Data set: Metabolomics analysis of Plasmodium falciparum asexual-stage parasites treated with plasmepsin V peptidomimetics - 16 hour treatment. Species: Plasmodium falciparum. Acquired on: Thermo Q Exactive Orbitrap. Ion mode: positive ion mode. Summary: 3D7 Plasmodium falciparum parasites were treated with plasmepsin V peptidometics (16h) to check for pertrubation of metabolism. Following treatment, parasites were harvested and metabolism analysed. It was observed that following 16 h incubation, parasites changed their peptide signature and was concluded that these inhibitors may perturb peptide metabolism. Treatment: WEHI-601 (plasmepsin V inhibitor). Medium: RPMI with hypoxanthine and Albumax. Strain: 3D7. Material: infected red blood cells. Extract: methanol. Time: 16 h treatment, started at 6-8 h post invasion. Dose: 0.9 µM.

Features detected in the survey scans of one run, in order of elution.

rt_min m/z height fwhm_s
14.23 439.160 2.0e5 6
14.23 302.565 9.7e4 9
14.23 569.822 8.4e4 8
14.24 495.890 1.9e5 11
14.24 756.919 1.7e5 19
14.24 497.888 1.5e5 12
14.24 92.044 5.9e4 15
14.26 170.032 2.9e5 13
14.26 121.069 2.0e5 13
14.26 115.050 9.1e4 16
14.26 85.064 5.4e4 37
14.27 358.244 2.7e5 10
14.27 810.578 1.7e5 7
14.27 584.411 9.6e4 9
14.31 234.133 2.7e5 4
14.31 157.074 2.2e5 25
14.31 777.850 8.1e4 7
14.32 262.050 4.0e5 13
14.32 195.101 2.8e5 9
14.32 179.106 2.6e5 22
14.32 270.118 1.9e5 7
14.32 158.021 1.7e5 4
14.34 184.011 2.8e5 10
14.34 184.143 2.5e5 9
14.34 491.156 1.4e5 7
14.34 86.096 1.4e5 7
14.35 184.008 2.9e5 12
14.35 114.893 2.2e5 9
14.37 190.071 1.3e5 8
14.37 295.961 1.3e5 9
14.38 112.896 4.3e5 28
14.38 124.999 3.3e5 11
14.38 185.070 2.8e5 11
14.38 98.984 2.6e5 7
14.38 86.096 1.8e5 5
14.38 336.690 1.7e5 6
14.38 244.201 1.7e5 26
14.38 333.917 5.8e4 8
14.40 186.828 1.4e5 8
14.41 110.071 3.7e5 27
14.41 206.055 2.2e5 9
14.41 234.133 2.1e5 33
14.41 422.105 1.9e5 21
14.41 262.758 1.2e5 6
14.43 118.122 1.4e5 22
14.43 196.031 1.3e5 13
14.43 114.091 9.2e4 9
14.45 279.158 1.6e5 25
14.45 209.164 1.3e5 16
14.46 259.985 9.0e4 9
14.48 335.860 9.4e4 7
14.48 160.181 4.2e4 11
14.48 146.165 3.8e4 11
14.51 263.087 2.2e5 12
14.51 160.901 9.2e4 8
14.51 151.032 3.9e4 8
14.53 189.123 1.4e5 7
14.53 252.143 9.9e4 18
14.54 102.055 3.8e5 6
14.54 195.036 1.1e5 11
14.54 301.043 9.2e4 4
14.54 158.081 9.0e4 6
14.54 235.117 8.3e4 8
14.54 357.282 8.2e4 11
14.54 561.794 6.3e4 7
14.56 188.014 8.5e4 8
14.56 497.199 7.1e4 9
14.57 306.129 9.3e4 11
14.57 430.228 7.9e4 13
14.57 222.112 7.0e4 7
14.57 361.883 6.5e4 13
14.57 146.980 4.3e4 14
14.57 207.998 3.8e4 8
14.59 446.936 3.7e5 9
14.59 150.064 2.4e5 14
14.59 215.618 2.3e5 13
14.59 186.106 1.4e5 11
14.59 448.934 1.2e5 9
14.59 225.970 1.2e5 9
14.59 270.049 1.0e5 9
14.59 187.020 9.4e4 7
14.59 148.106 8.3e4 9
14.59 251.164 7.5e4 8
14.59 245.186 4.9e4 18
14.59 239.138 3.7e4 7
14.60 251.054 2.6e5 81
14.60 323.144 1.8e5 10
14.60 408.980 1.7e5 10
14.60 149.058 1.3e5 12
14.60 384.114 1.2e5 11
14.60 684.804 1.0e5 9
14.60 456.351 9.6e4 3
14.60 462.349 9.4e4 6
14.60 349.765 7.7e4 8
14.60 404.034 7.4e4 12
14.60 194.084 7.2e4 10
14.60 392.287 4.1e4 11
14.62 274.103 3.0e5 12
14.62 484.893 1.4e5 6
14.62 195.122 1.1e5 21
